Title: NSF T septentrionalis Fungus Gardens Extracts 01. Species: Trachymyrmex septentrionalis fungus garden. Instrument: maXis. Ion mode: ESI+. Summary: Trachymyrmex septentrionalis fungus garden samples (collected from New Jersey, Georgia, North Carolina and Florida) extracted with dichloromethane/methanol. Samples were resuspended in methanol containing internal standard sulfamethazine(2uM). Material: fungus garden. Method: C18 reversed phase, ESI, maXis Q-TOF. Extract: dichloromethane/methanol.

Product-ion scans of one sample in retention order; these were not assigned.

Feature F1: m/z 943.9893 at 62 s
[943.9914,1000]; [675.4166,179]; [391.8842,157]; [784.6956,127]; [635.9498,125]; [742.7225,121]; [728.8947,116]; [734.7617,109]; [631.6210,106]; [719.2765,100]; [625.9059,95]; [921.9997,76]; [939.1497,62]; [811.9152,41]

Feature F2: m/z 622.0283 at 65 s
[622.0329,1000]; [179.0813,145]; [411.0790,107]; [245.9423,102]; [267.0520,101]; [420.7850,99]; [614.9699,98]; [360.9661,89]; [494.8790,89]; [334.9250,87]; [520.7603,80]; [558.0170,80]; [531.0078,79]; [523.1039,77]; [229.9817,70]; [371.8865,68]; [572.2255,68]; [560.2897,66]; [342.9488,64]; [353.9711,62]; [423.9939,54]; [455.9819,52]; [542.0722,52]; [176.8703,41]

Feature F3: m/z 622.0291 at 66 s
[622.0259,1000]; [477.9957,116]; [457.0168,109]; [540.0018,104]; [520.0407,102]; [457.1670,94]; [291.1021,87]; [249.1582,85]; [397.9746,78]; [432.9715,75]; [305.1314,70]; [458.0581,67]; [603.1138,66]; [420.8760,65]; [415.9629,64]; [387.8864,62]; [390.9267,62]; [430.7824,62]; [237.0625,61]; [364.0806,60]; [541.0156,57]; [367.8891,54]; [616.7776,54]; [346.9571,52]; [421.1251,51]; [558.0303,51]; [414.9648,48]; [456.0009,48]

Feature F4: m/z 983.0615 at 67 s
[922.0095,1000]; [923.0066,570]; [924.0242,268]; [678.9082,213]; [787.9859,200]; [633.1685,157]; [650.9924,157]; [596.7029,155]; [686.9111,140]; [647.7318,134]; [476.3857,132]; [372.9623,128]; [795.6948,126]; [587.8447,121]; [813.7425,121]; [280.0186,111]; [648.9329,98]; [574.8533,96]; [675.8344,94]; [369.1013,91]; [751.9650,83]; [932.4210,72]; [671.0580,64]; [297.0997,60]; [922.4373,53]; [677.9856,51]

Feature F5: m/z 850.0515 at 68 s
[807.9983,1000]; [809.0153,251]; [420.9126,102]; [608.9661,98]; [492.9262,97]; [669.6060,86]; [648.3354,84]; [775.8124,84]; [539.9142,82]; [694.8469,81]; [512.4348,79]; [641.9909,69]; [562.9446,68]; [392.7621,62]; [448.1724,62]; [629.9151,58]; [724.7292,57]; [348.0136,53]; [387.9267,45]; [667.8024,43]; [787.0808,38]; [562.5227,34]

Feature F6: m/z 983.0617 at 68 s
[922.0097,1000]; [923.0051,363]; [678.9747,169]; [768.0718,144]; [944.0041,143]; [780.8207,130]; [826.7671,119]; [684.8170,116]; [561.0587,91]; [773.9275,89]; [923.0742,89]; [514.9730,86]; [862.2371,83]; [922.5569,81]; [195.0640,80]; [924.0144,79]; [524.9208,67]; [749.2145,60]; [866.5536,54]; [726.8759,44]; [732.0640,43]; [801.1857,43]; [681.7363,37]

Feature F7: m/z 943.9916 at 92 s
[943.9974,1000]; [436.0185,179]; [600.9088,106]; [692.8051,102]; [701.7818,96]; [417.1666,92]; [477.0235,87]; [365.1126,82]; [785.8708,81]; [556.8885,77]; [306.2765,76]; [693.3066,68]; [497.0831,60]; [905.2256,55]; [720.0453,39]; [794.6252,39]

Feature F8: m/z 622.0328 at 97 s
[622.0324,1000]; [413.9991,153]; [540.0114,150]; [479.9933,96]; [494.0812,81]; [456.9383,80]; [414.0701,75]; [448.9874,71]; [313.1595,67]; [394.9032,59]; [455.9820,59]; [361.9799,57]; [478.0147,56]; [472.7634,56]; [331.9857,53]; [546.8422,53]; [357.2414,52]; [476.0009,52]; [524.1703,52]; [440.9055,51]; [370.0978,47]; [517.1863,40]; [558.0298,32]; [393.9583,31]; [316.8707,27]

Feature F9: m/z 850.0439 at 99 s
[807.9957,1000]; [607.7945,126]; [603.1085,94]; [588.9995,91]; [774.0119,91]; [758.1273,89]; [472.8968,88]; [749.1016,88]; [635.8250,87]; [810.0193,84]; [809.0070,78]; [406.7926,77]; [490.6931,76]; [599.4179,73]; [714.4133,73]; [487.0246,71]; [808.1691,71]; [589.0889,69]; [598.9955,69]; [574.8683,64]; [389.1897,62]; [808.1050,57]; [815.1832,55]; [551.0552,54]; [696.9796,54]; [774.9323,54]; [673.7363,44]; [591.9089,40]

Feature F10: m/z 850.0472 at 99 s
[807.9999,1000]; [809.0203,304]; [536.8183,215]; [410.9164,166]; [490.8138,143]; [737.7059,129]; [833.8433,114]; [514.8427,108]; [626.1283,104]; [444.8943,103]; [447.7337,98]; [586.0479,98]; [473.0517,96]; [585.9124,96]; [601.5485,95]; [386.9969,93]; [502.9353,93]; [685.9299,92]; [496.7445,87]; [504.0096,84]; [540.9969,82]; [307.1099,79]; [554.8653,77]; [619.9084,72]; [694.9970,72]; [752.8319,68]; [598.8394,63]; [628.1948,61]

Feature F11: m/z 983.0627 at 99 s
[922.0030,1000]; [211.0994,166]; [923.0025,164]; [640.9264,162]; [812.8217,158]; [944.0033,128]; [343.1992,125]; [663.9076,119]; [738.2161,117]; [779.9194,101]; [902.7607,101]; [359.9282,99]; [243.0196,93]; [946.5657,93]; [922.2689,81]; [762.0670,75]; [771.5798,75]; [918.7873,65]; [244.0983,57]; [697.1308,53]; [632.1678,51]

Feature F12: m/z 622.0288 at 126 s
[622.0306,1000]; [458.9909,142]; [455.1075,131]; [440.8900,129]; [616.3807,125]; [315.9274,122]; [475.9839,117]; [444.8019,114]; [478.0045,106]; [266.9700,103]; [540.0025,99]; [352.9681,96]; [395.9683,96]; [476.9272,94]; [550.1716,94]; [318.8927,89]; [466.0760,84]; [455.9899,81]; [480.9707,80]; [457.9911,79]; [414.0452,76]; [539.7354,72]; [407.0617,66]; [524.6658,45]; [543.3246,35]

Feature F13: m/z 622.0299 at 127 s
[622.0298,1000]; [540.0059,159]; [371.9600,127]; [359.0119,112]; [477.9868,112]; [270.9149,110]; [558.0290,110]; [456.7440,103]; [318.8841,95]; [442.0053,91]; [516.8973,91]; [456.6518,90]; [414.0506,85]; [478.9763,84]; [291.9403,82]; [349.0236,82]; [427.9044,76]; [461.8414,76]; [432.8098,74]; [457.5418,74]; [556.7045,74]; [452.9059,72]; [488.9123,62]; [455.9971,58]; [412.8780,56]; [509.0008,55]; [440.1237,53]; [470.9362,51]

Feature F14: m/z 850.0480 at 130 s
[807.9931,1000]; [809.0076,413]; [588.1082,232]; [643.1536,215]; [594.4568,204]; [598.7856,189]; [733.2531,187]; [657.3464,179]; [267.0248,174]; [682.9052,166]; [730.3170,160]; [731.8438,160]; [456.9153,143]; [646.0352,143]; [675.9986,140]; [579.8177,138]; [590.7930,134]; [515.8431,121]; [300.0984,117]; [443.9261,117]; [513.7744,113]; [694.1729,106]; [598.7081,104]; [750.5781,104]; [614.8945,96]; [808.2603,91]; [695.9774,83]; [386.7621,81]

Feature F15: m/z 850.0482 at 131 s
[808.0049,1000]; [808.9999,228]; [580.4622,178]; [438.9345,152]; [175.0320,137]; [561.0840,134]; [541.1386,132]; [619.9237,129]; [841.6884,127]; [223.1241,120]; [434.9698,117]; [591.7957,117]; [606.6705,116]; [413.0816,114]; [540.9531,111]; [646.0113,111]; [497.8335,107]; [574.8450,107]; [369.1998,99]; [635.9133,97]; [589.0271,91]; [721.0092,87]; [459.0704,86]; [586.7195,84]; [666.1159,76]; [774.1323,71]; [624.1679,69]; [672.9520,61]

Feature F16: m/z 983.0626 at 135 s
[922.0105,1000]; [871.9004,182]; [425.9116,165]; [795.7742,163]; [365.1318,149]; [666.8273,147]; [315.0621,143]; [722.0797,143]; [583.6039,139]; [922.9912,139]; [630.9385,133]; [957.9874,131]; [791.0762,114]; [705.0539,112]; [909.3737,112]; [644.8813,108]; [739.9586,104]; [757.9647,102]; [677.0298,100]; [802.1004,94]; [415.0339,88]; [831.1079,86]; [671.9750,84]; [829.0560,57]

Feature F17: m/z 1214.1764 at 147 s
[293.1721,1000]; [291.1581,683]; [382.1676,196]; [295.1917,172]; [294.1781,156]; [943.9860,131]; [1098.2089,131]; [292.1696,117]; [810.3928,115]; [771.3241,110]; [293.1399,99]; [1196.3846,99]; [315.0082,98]; [294.9211,95]; [694.1047,93]; [940.8810,90]; [944.9648,90]; [868.9451,79]; [468.2001,76]; [900.0733,76]; [926.8229,69]; [944.0491,66]; [850.6030,63]; [857.8171,50]; [945.9901,43]; [868.4984,41]

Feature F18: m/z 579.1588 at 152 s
[301.0735,1000]; [285.0654,273]; [462.1580,234]; [317.0490,185]; [311.1901,167]; [302.0738,164]; [411.4688,162]; [531.0085,156]; [309.1706,145]; [319.9645,144]; [477.0146,142]; [283.0510,140]; [306.1426,130]; [319.0496,128]; [295.9290,126]; [264.0326,123]; [328.9684,123]; [491.0323,121]; [291.1463,120]; [382.9701,120]; [395.1381,120]; [446.1429,116]; [479.4421,116]; [275.0751,113]; [246.0550,109]; [308.1354,109]; [216.8889,103]; [394.9447,101]

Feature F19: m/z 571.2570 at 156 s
[301.0728,1000]; [293.1727,610]; [302.0759,205]; [303.0664,47]; [293.2270,45]; [294.1846,38]; [294.1395,34]; [208.0119,34]; [441.9400,33]; [355.0135,31]; [358.0308,27]; [358.0574,27]; [270.0365,26]; [420.0960,26]; [283.1437,25]; [261.0495,25]; [486.9968,24]; [302.2120,24]; [291.1653,23]; [323.1059,23]; [327.1522,23]; [491.1205,23]; [528.2833,23]; [408.8258,22]; [413.1739,21]; [469.1108,21]

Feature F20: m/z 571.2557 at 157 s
[301.0734,1000]; [293.1739,692]; [302.0724,123]; [291.1541,107]; [294.1768,101]; [319.0875,55]; [303.0880,35]; [551.3281,34]; [314.0726,32]; [306.1093,31]; [344.9155,30]; [415.0717,30]; [226.0215,27]; [428.9917,27]; [292.1733,24]; [387.1573,23]; [339.2567,23]; [295.1547,22]; [342.0215,22]; [391.1539,22]; [304.1096,22]; [464.2397,22]; [427.4954,21]; [275.1940,21]; [293.7675,21]; [350.9728,21]; [293.1326,20]; [303.9183,20]

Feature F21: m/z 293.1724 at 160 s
[219.0184,1000]; [223.0472,1000]; [181.0661,919]; [256.9819,884]; [234.0885,872]; [275.1043,791]; [275.1686,756]; [204.0655,744]; [227.1442,721]; [239.0648,686]; [173.0541,651]

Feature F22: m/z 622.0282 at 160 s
[622.0293,1000]; [539.9936,121]; [558.0213,119]; [455.9893,105]; [457.9784,103]; [399.1776,95]; [446.1082,94]; [456.0293,91]; [316.9617,88]; [381.0808,88]; [275.1395,84]; [558.3039,84]; [425.9858,81]; [256.1324,74]; [309.1837,74]; [341.9895,74]; [248.0332,72]; [393.9585,72]; [519.9912,72]; [445.1068,71]; [547.0082,71]; [431.0655,69]; [415.9652,66]; [373.2164,65]; [465.1125,65]; [209.9442,64]; [394.9311,64]; [475.9927,64]

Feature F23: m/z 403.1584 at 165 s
[220.0953,1000]; [288.9853,145]; [310.0209,97]; [244.0417,81]; [254.0613,78]; [191.1507,74]; [171.1160,74]; [211.0272,70]; [242.1153,70]; [227.0187,64]; [214.1059,63]; [213.0085,55]; [268.1091,53]; [269.0435,53]; [401.2226,52]; [324.9979,52]; [384.0207,52]; [247.0837,51]; [250.0833,50]; [221.0982,49]; [256.8401,49]; [270.0432,44]; [403.1598,44]; [263.0851,42]; [209.1264,41]; [195.0382,41]; [213.0749,39]; [252.1272,30]

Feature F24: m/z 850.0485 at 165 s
[808.0056,1000]; [809.0056,160]; [667.8740,151]; [559.9213,117]; [670.0003,116]; [599.1284,108]; [547.0773,106]; [518.4458,104]; [826.8578,102]; [655.9946,96]; [510.0594,94]; [518.0777,94]; [625.9250,94]; [675.9698,94]; [782.0661,94]; [512.5717,91]; [620.5114,91]; [292.9734,87]; [648.3444,86]; [566.1909,83]; [693.0576,83]; [608.5480,82]; [680.1073,81]; [370.9409,80]; [390.1475,80]; [554.9673,80]; [390.9106,77]; [667.0693,77]

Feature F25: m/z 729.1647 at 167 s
[729.1597,1000]; [609.2185,120]; [433.0521,85]; [614.2098,85]; [398.4168,83]; [448.1586,78]; [472.0810,78]; [497.9746,78]; [515.1404,77]; [648.1519,71]; [628.3248,71]; [525.1005,67]; [548.8984,65]; [595.1208,65]; [425.9379,64]; [524.3358,63]; [596.8063,63]; [539.0150,62]; [543.9266,60]; [351.0450,59]; [459.0228,58]; [677.1151,58]; [518.0789,57]; [282.1009,52]; [483.0529,51]; [427.1423,49]; [430.9731,49]; [496.8982,48]

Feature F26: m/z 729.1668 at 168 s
[729.1600,1000]; [695.1987,142]; [429.1346,131]; [246.9785,125]; [530.1379,107]; [417.1611,106]; [563.0851,106]; [295.9576,105]; [455.2240,105]; [451.0245,99]; [411.0955,96]; [512.7651,95]; [560.0532,95]; [518.8621,94]; [375.2697,89]; [426.9197,89]; [586.9556,89]; [293.1678,88]; [470.9706,88]; [381.0740,85]; [612.0714,83]; [515.0620,81]; [548.0598,80]; [722.7671,80]; [434.9939,78]; [631.1875,74]; [340.8946,73]; [635.0101,73]

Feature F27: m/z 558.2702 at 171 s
[293.1703,1000]; [399.4439,242]; [386.0733,212]; [269.1161,188]; [294.2019,156]; [343.1923,155]; [234.9878,138]; [386.9363,135]; [541.0333,130]; [482.9956,112]; [337.1064,110]; [443.0299,110]; [277.1102,107]; [260.0725,105]; [365.1183,104]; [294.1740,102]; [208.0554,95]; [325.1298,94]; [344.8977,94]; [453.2438,89]; [403.0624,87]; [540.8033,82]; [465.0401,81]; [264.9590,79]; [291.1561,71]; [365.0949,69]; [334.9153,62]; [319.0725,54]

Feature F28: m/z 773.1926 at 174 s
[773.1967,1000]; [714.9955,93]; [653.2347,87]; [346.9565,86]; [675.2601,86]; [539.6611,84]; [293.1668,82]; [480.8680,75]; [589.2075,75]; [546.5138,72]; [613.6099,71]; [513.1011,69]; [426.0976,68]; [580.4396,68]; [672.2505,68]; [513.8396,67]; [703.1984,67]; [472.0082,65]; [604.9350,65]; [641.0283,65]; [558.7763,64]; [638.3900,59]; [445.0882,58]; [497.2353,58]; [536.1002,57]; [353.1592,54]; [427.0979,54]; [464.1599,54]

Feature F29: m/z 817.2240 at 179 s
[817.2203,1000]; [717.2906,143]; [587.8755,132]; [507.0771,127]; [514.8060,112]; [796.3782,111]; [389.9241,104]; [555.2573,101]; [418.9836,100]; [396.1821,98]; [628.3048,98]; [715.3013,93]; [621.3265,92]; [756.0478,90]; [275.1162,86]; [412.2049,76]; [621.8508,76]; [493.3351,75]; [253.0957,74]; [769.3037,74]; [622.5607,73]; [646.9796,73]; [783.8572,73]; [597.7355,70]; [698.3054,70]; [473.2051,64]; [736.2134,63]; [683.9424,59]

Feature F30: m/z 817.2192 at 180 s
[817.2219,1000]; [716.2761,173]; [560.9404,125]; [506.3526,123]; [518.8574,115]; [577.4683,115]; [670.1203,114]; [556.4138,112]; [303.0061,111]; [678.7888,106]; [526.0857,100]; [719.2727,99]; [664.2150,97]; [481.1366,96]; [729.4122,87]; [277.1794,85]; [602.0192,84]; [794.2136,84]; [556.0245,82]; [515.0627,78]; [795.9557,78]; [500.3892,74]; [433.1675,67]; [450.8297,67]; [529.1066,65]; [627.9493,65]; [638.1333,65]; [685.2119,65]

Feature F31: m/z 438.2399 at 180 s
[198.0923,1000]; [291.1552,939]; [394.2473,924]; [400.7830,794]; [353.9835,756]; [331.9492,664]; [379.2388,664]; [213.1199,641]; [243.1204,641]; [326.1425,527]; [337.1372,527]; [227.0928,481]; [301.0443,473]; [306.9185,473]; [357.1882,428]; [405.0500,428]; [363.8232,412]; [296.0507,374]; [381.1371,374]; [357.2242,367]; [276.1435,351]; [262.0774,298]; [405.7415,298]

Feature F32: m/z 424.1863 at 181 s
[424.1898,1000]; [178.0541,301]; [225.1150,250]; [351.1178,216]; [348.9890,205]; [315.9331,194]; [220.0934,192]; [277.0231,173]; [276.0317,165]; [209.0461,158]; [359.0343,154]; [339.2263,147]; [206.1208,145]; [238.9035,145]; [331.0911,143]; [296.9859,137]; [422.2209,137]; [405.1056,135]; [303.9710,132]; [281.0457,130]; [406.9772,128]; [259.0682,117]; [190.8500,113]; [348.9277,113]; [180.9204,105]; [233.0346,105]; [347.7184,81]; [232.9757,58]

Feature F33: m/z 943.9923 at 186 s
[943.9903,1000]; [285.0703,202]; [362.1292,200]; [618.9913,200]; [301.0984,189]; [641.9939,172]; [714.6227,161]; [438.0229,159]; [537.0750,150]; [725.0981,150]; [762.9849,146]; [651.0340,144]; [632.8591,139]; [824.0223,139]; [706.2302,137]; [852.9670,135]; [567.8362,129]; [641.7758,129]; [430.0013,124]; [830.1133,122]; [696.9586,120]; [902.0001,120]; [291.1527,118]; [532.0903,114]; [749.0575,114]; [748.9349,112]; [297.1441,110]; [464.6925,110]

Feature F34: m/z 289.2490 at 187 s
[228.1954,1000]; [210.1862,332]; [229.2033,241]; [263.9681,144]; [211.1852,142]; [278.9410,119]; [215.0320,103]; [252.9842,85]; [276.9608,74]; [246.7883,37]

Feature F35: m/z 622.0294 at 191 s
[622.0300,1000]; [353.1714,111]; [365.0808,111]; [262.0380,102]; [388.1264,98]; [336.1748,95]; [343.2062,94]; [275.9814,93]; [327.1009,89]; [360.9390,89]; [233.1738,87]; [321.1592,85]; [427.0461,80]; [380.0515,79]; [453.1352,79]; [280.9934,74]; [439.3103,71]; [479.0536,71]; [201.1511,70]; [477.9870,67]; [539.9954,67]; [386.9892,66]; [341.2680,65]; [357.0414,65]; [517.1923,65]; [461.0314,64]; [330.9084,61]; [337.1095,60]

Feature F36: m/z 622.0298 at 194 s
[622.0274,1000]; [540.0081,271]; [477.9850,135]; [455.9906,124]; [391.4327,119]; [424.0231,119]; [577.3069,117]; [417.5029,115]; [448.5169,115]; [564.0952,113]; [448.2010,112]; [413.9851,108]; [226.8169,102]; [406.7443,102]; [339.1354,92]; [348.1586,92]; [397.1670,91]; [549.1609,88]; [556.6807,84]; [391.9837,82]; [457.9788,82]; [395.1259,81]; [537.1998,81]; [386.1396,79]; [345.0899,78]; [206.0392,75]; [455.0136,75]; [368.9302,72]

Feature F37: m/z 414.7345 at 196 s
[376.1987,1000]; [213.1237,460]; [309.1651,346]; [310.1632,343]; [233.1411,263]; [377.2057,227]; [261.1395,179]; [278.0457,154]; [353.1566,136]; [362.0732,132]; [279.1476,130]; [314.1328,130]; [226.9458,127]; [282.1617,123]; [220.1038,118]; [351.1851,118]; [201.0412,117]; [169.0453,111]; [234.1413,110]; [188.1955,109]; [350.8934,107]; [216.1264,105]; [269.1509,104]; [288.1754,104]; [304.0426,104]; [287.1822,100]; [385.0391,100]; [262.1352,96]

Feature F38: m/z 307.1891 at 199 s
[307.1892,1000]; [289.1819,165]; [202.1064,151]; [275.1394,96]; [291.1568,92]; [239.0852,90]; [263.1004,81]; [266.1100,81]; [276.1555,78]; [264.1197,76]; [305.1709,74]; [193.1240,72]; [252.9127,61]; [169.0712,60]; [261.0910,53]; [259.8560,41]; [209.1120,39]

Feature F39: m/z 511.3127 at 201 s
[213.1229,1000]; [271.1946,200]; [214.1268,184]; [308.9690,182]; [262.0021,169]; [218.1195,155]; [509.2761,138]; [337.0977,130]; [384.0926,126]; [247.0794,122]; [196.0224,108]; [420.9002,108]; [433.0957,106]; [262.0284,105]; [309.1414,105]; [357.0934,105]; [468.3088,103]; [432.2065,101]; [322.8630,96]; [452.2610,96]; [341.9713,95]; [213.2018,89]; [348.9367,88]; [307.1896,82]; [427.1341,82]; [359.1947,81]; [452.1842,81]; [365.0888,80]

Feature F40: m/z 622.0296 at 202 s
[622.0309,1000]; [546.1563,176]; [290.9292,159]; [540.0077,158]; [392.0185,151]; [576.3339,145]; [569.0681,121]; [208.9669,120]; [467.0980,118]; [307.1399,114]; [334.9185,114]; [584.3009,111]; [337.1145,102]; [561.3580,102]; [217.1647,101]; [298.0817,100]; [477.9868,100]; [588.0896,100]; [302.1186,98]; [319.0400,98]; [459.0021,98]; [332.0472,97]; [558.0038,97]; [568.0295,95]; [470.9012,94]; [501.2227,90]; [378.1080,88]; [559.0991,88]

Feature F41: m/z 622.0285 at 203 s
[622.0254,1000]; [540.0031,277]; [601.9151,136]; [280.0899,130]; [571.2621,127]; [261.9486,126]; [444.2234,118]; [493.5888,116]; [476.0021,112]; [442.1277,109]; [366.1978,105]; [491.1817,100]; [455.9492,97]; [541.1421,97]; [364.8660,96]; [420.8991,93]; [501.9159,93]; [543.8392,93]; [376.8823,89]; [516.0503,86]; [216.0794,82]; [337.8817,82]; [338.1406,81]; [375.9230,81]; [592.2728,80]; [423.9355,76]; [537.1932,74]; [351.9641,72]

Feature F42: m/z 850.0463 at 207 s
[808.0041,1000]; [808.9965,248]; [327.2360,175]; [519.0012,173]; [543.9150,173]; [442.6574,163]; [483.1334,156]; [629.9902,155]; [579.8541,139]; [265.0701,138]; [491.2085,138]; [556.1237,134]; [735.0944,134]; [613.6492,128]; [427.9118,121]; [777.3287,119]; [765.0125,117]; [437.8795,116]; [511.1223,114]; [587.4085,114]; [455.0554,112]; [637.1424,112]; [566.0512,109]; [568.8510,109]; [639.1838,109]; [778.9994,107]; [683.5560,105]; [204.0797,102]

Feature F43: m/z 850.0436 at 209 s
[808.0036,1000]; [809.0024,351]; [722.8412,302]; [718.7620,268]; [617.0557,236]; [440.9741,194]; [307.0000,189]; [332.0656,183]; [571.0659,183]; [605.0236,183]; [608.5266,181]; [642.9838,181]; [701.0032,177]; [484.1030,174]; [554.1729,170]; [606.9036,170]; [700.1843,160]; [744.0091,157]; [586.1476,155]; [647.3351,153]; [611.0498,151]; [256.1395,145]; [436.8434,145]; [753.2670,145]; [809.0672,138]; [271.1802,136]; [408.8301,136]; [636.9584,136]

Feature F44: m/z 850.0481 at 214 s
[807.9923,1000]; [643.4794,224]; [484.0594,198]; [606.8790,198]; [521.0904,191]; [260.0070,189]; [291.1622,187]; [616.0377,183]; [759.1769,169]; [693.2982,165]; [661.1002,156]; [421.2488,152]; [809.0285,152]; [614.8395,150]; [591.9296,146]; [754.9902,138]; [717.8101,136]; [713.2415,134]; [589.1487,123]; [293.1910,117]; [546.9922,115]; [747.1086,113]; [810.0111,113]; [454.9803,111]; [347.1466,107]; [500.8838,103]; [602.9126,101]; [687.3530,99]

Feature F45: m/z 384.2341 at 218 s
[205.1327,1000]; [183.1480,581]; [244.9270,200]; [219.0986,175]; [377.1343,153]; [344.2206,151]; [333.0727,147]; [257.1148,142]; [249.0780,134]; [305.2274,134]; [342.2334,123]; [190.0501,121]; [175.1137,114]; [279.1432,112]; [325.2148,96]; [350.2033,96]; [211.1443,87]; [230.0444,79]; [380.1938,77]; [276.1386,66]; [227.2671,63]; [321.1832,60]

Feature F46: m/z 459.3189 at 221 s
[277.1756,1000]; [307.0683,136]; [289.1599,118]; [325.0619,113]; [278.1806,106]; [345.0313,105]; [186.8387,102]; [385.1781,102]; [243.1348,100]; [367.9657,100]; [241.0734,95]; [295.1315,95]; [357.0770,93]; [280.2122,91]; [340.2249,86]; [438.2328,85]; [305.1058,83]; [415.1622,82]; [314.2156,81]; [221.9989,78]; [359.2445,75]; [439.2461,75]; [344.0772,74]; [430.0342,68]; [301.0406,67]; [442.0580,63]; [298.9265,61]; [403.2046,61]

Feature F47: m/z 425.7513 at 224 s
[354.8743,1000]; [418.1555,950]; [403.7209,825]; [408.1990,825]; [215.0684,775]; [252.9234,750]; [343.8973,742]; [269.0468,717]; [307.9331,683]; [223.1477,667]; [359.7915,642]; [415.2217,600]; [347.0681,575]; [349.0827,575]; [309.2109,558]; [421.3447,558]; [353.2262,533]; [267.1027,525]; [310.0314,508]; [321.1993,500]; [249.1215,492]; [344.0765,492]; [349.2353,492]; [353.1283,467]; [318.0573,458]; [409.1831,442]; [322.9909,433]; [337.2012,433]

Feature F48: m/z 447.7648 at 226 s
[257.1471,1000]; [437.2369,802]; [331.1685,640]; [247.9522,548]; [291.0661,462]; [267.0482,447]; [309.1845,432]; [415.1840,432]; [264.1484,416]; [263.1299,396]; [230.1515,376]; [255.1113,355]; [261.1511,340]; [278.1202,340]; [345.0850,340]; [267.1211,330]; [420.2231,310]; [262.2560,305]; [400.2519,305]; [430.0812,300]; [271.1521,274]; [307.8986,269]; [233.0615,264]; [415.1450,264]; [336.1492,259]; [368.0339,254]

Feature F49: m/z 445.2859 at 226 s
[271.0708,1000]; [262.1161,984]; [196.0924,911]; [337.0602,886]; [378.1558,878]; [234.1195,829]; [362.9840,764]; [221.1462,748]; [360.0364,748]; [293.0251,732]; [319.2661,732]; [202.1052,715]; [385.1524,699]; [275.1824,691]; [386.2113,642]; [353.0811,634]; [233.0751,610]; [309.2257,610]; [284.0971,602]; [399.2003,602]; [445.2814,593]; [332.9689,577]; [358.2312,537]; [214.1702,528]; [347.2113,521]; [190.0898,504]; [427.0801,496]; [331.1887,480]

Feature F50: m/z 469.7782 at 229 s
[307.9316,1000]; [243.1054,942]; [231.1372,922]; [274.1734,893]; [286.1328,893]; [418.9212,873]; [356.2126,854]; [331.1097,816]; [450.7559,816]; [407.3212,806]; [359.9817,787]; [306.1464,777]; [454.2813,767]; [426.9925,738]; [405.1113,728]; [301.9840,718]; [350.9590,709]; [230.0779,689]; [276.0524,650]; [467.7123,650]; [418.0113,641]; [468.2220,641]; [400.0243,631]; [421.0802,631]; [365.1598,612]; [435.1099,573]

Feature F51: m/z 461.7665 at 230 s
[313.1554,1000]; [219.8461,877]; [181.0624,803]; [339.6679,803]; [311.1794,754]; [254.0732,746]; [241.9546,738]; [441.1092,729]; [319.0861,705]; [384.9961,664]; [393.1019,615]; [423.1213,615]; [441.2772,598]; [286.1041,565]; [325.1614,558]; [304.7548,549]; [419.0903,549]; [298.0073,541]; [400.9381,533]; [424.2521,533]; [331.1685,524]; [368.8806,524]; [215.1550,492]; [338.1649,484]; [355.2159,484]; [417.0292,475]; [331.2185,459]; [409.2351,459]
